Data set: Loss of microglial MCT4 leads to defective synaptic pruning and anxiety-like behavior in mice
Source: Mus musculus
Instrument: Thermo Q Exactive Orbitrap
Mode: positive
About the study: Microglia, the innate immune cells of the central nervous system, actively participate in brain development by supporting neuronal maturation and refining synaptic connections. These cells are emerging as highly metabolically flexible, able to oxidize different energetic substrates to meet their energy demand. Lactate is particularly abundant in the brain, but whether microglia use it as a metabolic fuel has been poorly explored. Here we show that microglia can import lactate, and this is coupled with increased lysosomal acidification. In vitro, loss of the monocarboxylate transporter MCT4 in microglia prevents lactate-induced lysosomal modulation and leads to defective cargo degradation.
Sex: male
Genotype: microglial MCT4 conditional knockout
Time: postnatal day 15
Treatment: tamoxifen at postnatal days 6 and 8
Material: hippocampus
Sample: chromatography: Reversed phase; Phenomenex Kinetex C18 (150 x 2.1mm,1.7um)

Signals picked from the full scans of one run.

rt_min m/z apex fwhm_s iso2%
2.78 87.062 1.2e4 24 -
2.78 184.074 1.1e4 15 -
2.78 754.536 1.1e4 9 -
2.78 746.569 1.1e4 13 -
2.78 780.553 9.6e3 5 -
2.78 837.619 9.1e3 16 -
2.78 89.617 9.1e3 15 -
2.78 110.522 9.1e3 11 -
2.78 89.841 8.7e3 11 -
2.78 757.558 8.2e3 19 -
2.78 274.873 7.5e3 7 -
2.78 760.643 6.8e3 22 -
2.78 747.609 6.7e3 17 -
2.78 85.393 6.4e3 7 -
2.78 81.617 6.4e3 17 -
2.78 375.215 6.4e3 4 -
2.78 90.177 6.3e3 9 -
2.78 86.949 6.3e3 18 -
2.78 718.539 5.8e3 16 -
2.78 118.123 5.3e3 4 -
2.78 768.587 4.9e3 12 -
2.78 89.729 4.5e3 17 -
2.78 797.588 4.4e3 18 -
2.78 518.322 4.3e3 9 -
2.78 178.991 3.7e3 25 -
2.78 779.577 3.6e3 13 -
2.78 466.330 3.6e3 10 -
2.78 78.503 3.4e3 5 -
2.78 790.536 3.3e3 6 -
2.78 87.510 3.1e3 4 -
2.78 326.378 2.8e3 13 -
2.78 87.174 2.7e3 5 -
2.78 766.574 2.2e3 5 -
2.78 125.084 2.2e3 15 -
2.78 130.050 2.0e3 19 -
2.78 728.521 2.0e3 11 -
2.78 130.086 1.9e3 9 -
2.78 276.872 1.8e3 12 -
2.78 238.004 1.4e3 5 -
2.78 78.614 1.3e3 8 -
2.78 90.288 1.3e3 9 -
2.79 424.342 4.7e3 8 -
2.79 580.361 2.6e3 17 -
2.79 622.408 2.6e3 17 -
2.79 412.252 2.4e3 3 -
2.79 134.045 1.8e3 20 -
2.79 171.094 1.7e3 8 -
2.79 256.264 1.2e5 2 -
2.79 297.290 8.6e3 2 -
2.79 594.377 2.4e3 15 -
2.79 111.522 1.5e3 3 -
2.79 165.983 1.4e3 7 -
2.80 138.058 2.9e3 15 -
2.80 381.330 2.0e3 3 -
2.80 148.061 2.0e3 10 -
2.80 65.019 1.7e3 7 -
2.81 91.006 3.5e3 5 -
2.82 429.770 2.0e3 8 -
2.82 90.507 1.6e3 7 -
2.82 700.528 1.4e3 5 -
2.83 265.253 4.0e4 2 -
2.83 247.242 1.4e4 2 -
2.83 70.568 7.8e3 2 -
2.83 110.522 7.2e3 4 -
2.83 750.544 2.6e3 10 -
2.83 87.510 2.0e3 4 -
2.84 110.020 6.5e4 4 -
2.84 104.107 5.5e4 2 -
2.84 395.367 4.1e3 6 -
2.84 144.988 3.7e3 4 -
2.84 78.503 3.1e3 6 -
2.84 89.953 3.1e3 6 -
2.84 93.057 2.7e3 6 -
2.84 773.528 2.4e3 16 -
2.84 142.123 1.8e3 10 -
2.84 87.174 1.7e3 5 -
2.84 504.309 1.7e3 6 -
2.84 748.579 1.3e3 6 -
2.84 84.057 1.7e4 4 -
2.84 267.268 9.1e3 3 -
2.84 101.074 2.8e3 6 -
2.84 409.256 2.8e3 5 -
2.84 528.309 2.5e3 7 -
2.84 81.729 2.0e3 6 -
2.84 825.556 1.8e3 4 -
2.84 152.057 1.6e3 14 -
2.84 183.021 1.4e3 4 -
2.85 130.534 1.1e4 23 -
2.87 558.319 1.5e4 3 -
2.87 89.841 7.5e3 4 -
2.87 89.617 7.3e3 8 -
2.87 81.617 5.4e3 4 -
2.87 87.399 5.2e3 6 -
2.87 747.573 5.0e3 27 -
2.87 611.185 2.8e3 14 -
2.87 815.635 2.7e3 5 -
2.87 84.395 2.6e3 6 -
2.87 92.732 2.2e3 8 -
2.87 92.508 2.1e3 6 -
2.87 233.079 2.0e3 5 -
2.87 667.606 1.9e3 9 -
2.87 381.330 1.8e3 9 -
2.87 130.086 1.7e3 4 -
2.87 298.347 1.7e3 6 -
2.88 242.926 7.2e3 8 -
2.88 173.079 3.8e3 6 -
2.88 256.152 2.5e3 7 -
2.88 116.071 2.4e3 23 -
2.88 189.053 2.2e3 4 -
2.88 85.040 1.9e3 7 -
2.88 276.872 1.7e3 10 -
2.89 156.042 3.9e3 6 -
2.90 146.981 4.3e5 5 -
2.90 110.522 6.5e3 7 -
2.90 258.900 6.4e3 15 -
2.90 846.540 6.1e3 11 -
2.90 411.362 4.4e3 4 -
2.90 132.033 4.1e3 19 -
2.90 534.296 3.4e3 7 -
2.90 89.953 3.2e3 7 -
2.90 342.861 3.2e3 6 -
2.90 91.006 3.2e3 16 -
2.90 494.810 2.9e3 4 -
2.90 426.822 2.9e3 6 -
2.90 358.835 2.4e3 8 -
2.90 766.574 2.0e3 7 -
2.90 78.503 2.0e3 6 -
2.90 85.505 1.6e3 18 -
2.90 88.725 1.5e3 5 -
2.91 383.331 1.9e4 5 -
2.91 796.527 3.7e3 8 -
2.91 284.295 3.3e3 3 -
2.91 381.316 3.3e3 3 -
2.92 510.784 2.6e3 6 -
2.93 530.324 4.3e3 10 -
2.94 144.982 5.7e5 2 -
2.94 104.107 6.5e4 2 -
2.94 86.096 2.0e4 2 -
2.94 102.091 2.0e4 3 -
2.94 84.911 2.4e3 5 -
2.94 111.522 1.8e3 5 -
2.94 139.050 1.8e3 8 -
2.94 85.076 1.6e3 3 -
2.95 270.279 3.9e4 3 -
2.95 332.332 1.8e3 10 -
2.95 178.159 1.7e3 6 -
2.96 228.196 7.1e3 2 -
2.96 244.191 4.5e3 2 -
2.96 226.180 4.3e3 3 -
2.96 772.526 4.1e3 6 -
2.96 610.185 4.1e3 12 -
2.96 850.557 3.0e3 10 -
2.96 152.047 2.5e3 8 -
2.96 369.352 8.9e4 6 5
2.96 798.542 3.0e4 4 -
2.96 820.526 1.5e4 4 30
2.96 84.057 1.5e4 5 -
2.96 770.510 8.4e3 9 -
2.96 844.526 7.3e3 7 -
2.96 550.629 4.0e3 7 -
2.96 90.177 3.5e3 4 -
2.96 772.077 2.3e3 7 -
2.96 394.405 2.3e3 2 -
2.96 211.131 1.9e3 41 -
2.96 87.174 1.8e3 16 -
2.96 839.635 1.8e3 5 -
2.96 88.725 1.4e3 4 -
2.96 745.592 1.3e3 4 -
2.97 153.139 9.9e4 14 -
2.97 824.556 3.5e3 17 -
2.97 882.501 2.7e3 5 -
2.97 872.555 2.0e3 4 -
2.98 84.508 3.5e4 10 -
2.98 342.337 1.2e4 3 -
2.98 836.523 9.9e3 6 17
2.98 87.062 8.0e3 14 -
2.98 368.353 5.8e3 3 -
2.98 89.617 5.2e3 3 -
2.98 341.248 4.9e3 2 -
2.98 81.505 4.3e3 6 -
2.98 87.399 3.9e3 4 -
2.98 89.729 3.4e3 7 -
2.98 81.617 3.3e3 6 -
2.98 370.368 3.0e3 4 -
2.98 252.175 2.7e3 7 -
2.98 801.546 2.5e3 13 -
2.98 87.510 1.8e3 2 -
2.98 78.502 1.6e3 8 -
2.98 158.154 1.3e3 5 -
2.99 144.988 4.6e3 11 -
2.99 854.567 1.7e3 7 -
2.99 736.492 1.6e3 4 -
3.00 84.064 4.8e4 2 -
3.01 84.057 1.6e4 2 -
3.01 254.190 2.5e3 5 -
3.01 69.045 9.8e4 3 -
3.01 270.279 6.6e3 3 -
3.01 256.264 3.7e3 3 -
3.01 719.578 1.6e3 5 -
3.01 137.071 1.3e3 6 -
